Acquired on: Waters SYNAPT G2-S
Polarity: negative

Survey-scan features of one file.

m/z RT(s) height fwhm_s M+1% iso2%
445.098 111 9.9e2 21 - -
407.027 116 1.1e3 17 - -
443.116 116 1.0e3 29 - -
241.071 116 6.1e2 45 - -
238.073 123 9.9e2 41 - -
103.004 123 9.3e2 44 - -
180.066 123 8.9e2 25 - -
169.050 123 8.4e2 32 - -
229.017 128 1.2e3 29 - -
143.071 128 9.0e2 29 - -
349.133 131 9.8e2 32 - -
435.184 131 5.6e2 20 - -
417.139 136 1.1e3 49 - -
225.075 136 8.7e2 20 - -
219.065 136 7.3e2 37 - -
153.092 140 8.5e2 29 - -
341.032 145 9.7e2 29 - -
359.042 145 7.4e2 24 - -
471.146 145 6.2e2 25 - -
303.055 152 1.2e3 25 - -
235.060 152 1.2e3 20 - -
283.118 160 1.1e3 20 - -
389.143 160 1.1e3 49 - -
447.185 160 8.8e2 46 - -
308.117 165 8.1e2 20 - -
429.175 168 9.4e2 41 - -
569.129 177 1.2e3 15 - -
465.196 180 1.2e3 42 - -
549.162 180 1.1e3 25 - -
254.994 180 8.3e2 29 - -
445.170 185 1.1e3 61 - -
427.160 185 8.2e2 57 - -
317.033 185 4.9e2 28 - -
483.190 189 9.3e2 28 - -
111.008 189 8.9e2 20 - -
329.124 189 7.8e2 24 - -
461.156 189 5.3e2 24 - -
331.139 189 3.8e2 24 - -
165.039 193 9.3e2 17 - -
371.131 193 7.9e2 20 - -
398.150 193 7.5e2 52 - -
246.038 193 5.5e2 32 - -
273.170 193 4.0e2 28 - -
172.991 193 3.6e2 77 - -
297.043 197 1.2e3 33 - -
469.130 197 1.1e3 37 - -
389.142 197 5.5e2 20 - -
473.106 197 4.9e2 28 - -
309.132 197 2.6e2 25 - -
409.111 202 9.4e2 15 - -
391.100 202 9.4e2 24 - -
325.037 202 8.3e2 28 - -
278.103 202 7.0e2 12 - -
223.097 202 6.4e2 24 - -
269.102 202 3.9e2 25 - -
185.118 205 1.1e3 17 - -
229.108 205 6.3e2 28 - -
254.926 205 4.7e2 85 - -
255.123 205 4.1e2 28 - -
273.076 205 2.5e2 32 - -
497.199 209 1.2e3 48 27 -
221.080 209 1.1e3 48 - -
447.186 209 9.0e2 15 - -
407.192 209 8.2e2 32 - -
366.062 209 6.9e2 28 - -
280.117 213 4.9e2 28 - -
114.028 213 2.5e2 48 - -
337.127 213 2.4e2 25 - -
179.071 217 1.1e3 28 - -
399.126 217 6.2e2 37 - -
339.017 217 5.0e2 32 - -
401.083 217 3.5e2 32 - -
521.164 222 8.6e2 35 - -
301.037 222 7.8e2 40 - -
423.129 222 5.3e2 68 - -
365.086 222 4.7e2 17 - -
318.137 222 4.0e2 23 - -
441.137 222 3.3e2 52 - -
194.906 222 3.2e2 81 - -
157.014 225 3.0e2 36 - -
151.076 225 2.8e2 52 - -
387.166 230 1.1e3 20 - -
283.118 230 1.1e3 20 - -
445.188 230 9.6e2 40 - -
239.128 230 8.4e2 36 - -
491.195 230 8.1e2 15 - -
305.100 230 3.3e2 65 - -
254.918 230 2.8e2 45 - -
143.936 230 2.4e2 45 - -
453.138 233 1.2e3 33 - -
617.103 233 1.2e3 15 - -
445.078 233 7.8e2 41 - -
235.099 233 5.8e2 23 - -
317.196 233 3.1e2 41 - -
495.107 237 1.2e3 12 - -
149.061 237 8.7e2 57 - -
201.022 237 6.7e2 36 - -
311.149 237 5.7e2 23 - -
181.087 237 5.3e2 28 - -
355.140 242 1.0e3 33 - -
193.086 242 8.7e2 32 - -
446.082 242 8.0e2 25 - -
184.098 242 3.6e2 35 - -
242.997 245 1.1e3 20 - -
397.113 245 1.0e3 32 - -
287.150 245 8.9e2 28 - -
251.091 245 4.6e2 77 - -
378.917 245 3.9e2 60 - -
167.918 245 3.8e2 60 - -
285.171 245 3.7e2 43 - -
322.133 245 3.4e2 36 - -
547.103 245 3.3e2 65 - -
520.912 245 2.6e2 28 - -
465.137 250 9.7e2 28 - -
310.930 250 5.5e2 48 - -
281.138 250 4.5e2 33 - -
186.930 250 3.9e2 72 - -
528.117 250 3.8e2 16 - -
331.078 250 3.7e2 25 - -
265.143 250 3.3e2 60 - -
375.877 250 2.2e2 20 - -
249.078 253 1.1e3 28 - -
451.122 253 1.1e3 21 - -
375.165 253 9.0e2 20 - -
539.248 253 5.5e2 36 35 -
146.938 253 3.3e2 40 - -
452.922 253 2.8e2 35 - -
496.187 258 3.7e2 48 - -
463.118 258 2.1e2 23 - -
541.263 262 7.9e2 28 - -
421.110 262 7.3e2 45 - -
519.150 262 7.2e2 23 - -
399.165 262 6.6e2 20 - -
479.190 262 5.1e2 45 - -
397.860 262 3.0e2 63 - -
206.973 262 2.6e2 88 - -
102.957 262 2.3e2 28 - -
352.853 262 1.9e2 16 - -
471.183 265 1.1e3 28 - -
491.156 265 1.1e3 20 - -
455.190 265 1.1e3 15 - -
364.049 265 6.6e2 16 - -
325.095 270 6.7e2 36 - -
289.165 270 3.6e2 68 - -
405.111 273 7.2e2 17 - -
157.013 273 5.5e2 28 - -
491.118 273 1.9e2 36 - -
367.085 278 8.3e2 25 - -
513.194 278 6.4e2 45 - -
277.165 278 5.8e2 28 - -
334.132 278 5.8e2 33 - -
295.117 278 3.8e2 76 - -
283.155 278 2.1e2 65 - -
443.191 282 9.1e2 28 37 -
150.056 282 7.9e2 28 - -
430.215 282 7.0e2 43 - -
386.153 282 2.6e2 20 - -
195.913 286 1.2e3 81 - -
273.170 286 9.5e2 20 - -
146.961 286 9.4e2 20 - -
317.880 286 3.5e2 144 - -
365.886 286 3.4e2 61 - -
201.113 290 1.1e3 23 - -
685.091 290 8.8e2 25 - -
405.110 290 8.7e2 12 - -
483.188 290 6.6e2 20 - -
513.062 293 6.1e2 36 - -
107.050 293 2.3e2 56 - -
501.191 293 2.2e2 36 - -
137.097 298 5.5e2 49 - -
399.130 302 9.7e2 20 - -
151.923 302 8.3e2 105 - -
611.266 302 7.4e2 20 - -
397.858 302 6.2e2 51 - -
243.879 302 6.1e2 108 - -
428.199 302 3.1e2 40 - -
352.852 302 3.1e2 28 - -
304.913 302 3.0e2 164 - -
241.108 302 2.8e2 36 - -
308.099 302 2.3e2 64 - -
514.892 302 2.3e2 61 - -
430.177 302 1.9e2 44 - -
447.186 306 1.2e3 32 - -
514.235 306 1.1e3 20 - -
263.005 306 9.7e2 20 - -
289.885 306 8.4e2 133 - -
158.979 306 2.3e2 73 - -
164.927 306 2.1e2 68 - -
154.947 306 1.6e2 60 - -
626.002 310 1.2e3 20 - -
629.042 310 1.1e3 20 - -
387.238 310 5.1e2 48 - -
445.170 310 4.8e2 25 - -
279.123 310 4.0e2 28 - -
719.015 310 3.9e2 23 - -
427.121 310 2.8e2 28 - -
475.216 310 2.1e2 20 - -
117.936 310 2.0e2 51 - -
242.943 314 1.2e3 56 - -
387.201 314 1.1e3 53 - -
